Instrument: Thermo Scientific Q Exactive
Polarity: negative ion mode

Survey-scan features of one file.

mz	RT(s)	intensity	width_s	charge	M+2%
598.955	1074	1.2e6	5	1	-
420.972	1074	9.5e5	3	-	-
443.997	1074	7.8e5	6	-	-
584.980	1074	6.6e5	4	-	-
733.940	1074	6.3e5	1	-	-
712.964	1074	6.1e5	5	-	-
666.984	1074	4.7e5	4	-	-
725.953	1074	4.3e5	3	-	-
811.948	1074	3.5e5	5	-	-
766.954	1074	3.4e5	3	-	-
958.915	1074	3.4e5	4	-	-
950.927	1074	3.2e5	2	-	-
774.940	1074	2.7e5	3	-	-
403.255	1074	2.7e5	5	-	-
488.006	1074	2.5e5	4	-	-
650.987	1074	6.8e5	6	-	-
626.944	1074	5.3e5	5	-	-
794.967	1074	3.9e5	5	-	-
737.932	1074	3.6e5	2	-	-
444.990	1074	3.5e5	3	-	-
632.471	1074	3.2e5	2	-	-
610.938	1074	2.9e5	2	-	-
591.470	1074	2.8e5	4	-	-
142.975	1074	2.7e5	5	-	-
155.033	1074	2.5e5	4	-	-
78.959	1074	1.2e6	7	-	-
280.985	1074	6.1e5	5	-	-
684.952	1074	5.5e5	4	-	-
639.956	1074	5.1e5	5	-	-
778.936	1074	5.0e5	3	-	-
100.010	1074	4.6e5	4	-	-
666.961	1074	3.6e5	2	-	-
142.326	1074	2.9e5	2	-	-
294.961	1075	1.2e6	5	-	-
516.951	1075	8.2e5	5	-	-
419.978	1075	7.1e5	4	-	-
602.949	1075	3.6e5	2	-	-
404.979	1075	2.9e5	5	-	-
510.963	1075	2.9e5	4	-	-
139.729	1075	2.5e5	5	-	-
296.959	1075	2.4e5	3	-	-
876.911	1075	2.2e5	3	-	-
380.935	1075	1.5e6	5	-	-
524.938	1075	1.2e6	5	1	18
442.935	1075	1.0e6	5	-	-
868.926	1075	5.7e5	3	-	-
548.957	1075	5.7e5	4	1	-
696.933	1075	5.7e5	5	-	-
391.108	1075	5.0e5	4	-	-
674.949	1075	4.6e5	5	-	-
704.919	1075	4.3e5	5	-	-
222.891	1075	4.0e5	2	-	-
646.934	1075	3.5e5	3	-	-
428.960	1075	3.4e5	1	-	-
378.962	1075	3.4e5	3	-	-
648.929	1075	3.2e5	2	-	-
304.817	1075	3.2e5	2	-	-
561.947	1075	3.1e5	3	-	-
143.999	1075	2.6e5	3	-	-
142.321	1075	2.5e5	5	-	-
700.925	1075	2.5e5	2	-	-
262.875	1075	2.1e5	7	-	-
794.908	1075	2.0e5	3	-	-
358.953	1075	6.9e5	6	-	-
509.967	1075	3.7e5	5	-	-
690.923	1075	3.2e5	3	-	-
392.937	1075	2.8e5	4	-	-
608.941	1075	2.7e5	2	-	-
592.946	1075	2.5e5	5	-	-
553.960	1075	2.5e5	4	-	-
171.103	1075	2.4e5	2	-	-
429.024	1075	2.4e5	3	-	-
577.949	1075	2.3e5	2	-	-
407.081	1075	2.1e5	3	-	-
555.114	1075	2.0e5	2	-	-
652.966	1075	1.8e5	2	-	-
254.968	1076	1.1e6	5	-	-
622.916	1076	4.5e5	4	-	-
502.956	1076	3.9e5	2	-	-
728.937	1076	3.4e5	4	-	-
427.965	1076	3.1e5	2	-	-
181.087	1076	2.5e5	3	-	-
642.918	1076	2.4e5	2	-	-
322.976	1076	2.2e5	4	-	-
225.995	1076	1.9e5	5	-	-
462.938	1076	1.1e6	6	-	-
304.858	1076	5.6e5	2	-	-
434.948	1076	5.4e5	5	-	-
630.960	1076	5.3e5	4	-	-
240.973	1076	4.5e5	4	-	-
614.929	1076	4.2e5	4	-	-
213.086	1076	3.6e5	2	-	-
236.065	1076	3.5e5	2	-	-
473.110	1076	3.4e5	3	-	-
540.912	1076	3.3e5	3	-	-
560.914	1076	3.3e5	5	-	-
115.076	1076	3.3e5	3	-	-
510.943	1076	2.7e5	3	-	-
474.940	1076	2.5e5	4	-	-
346.956	1076	2.4e5	3	-	-
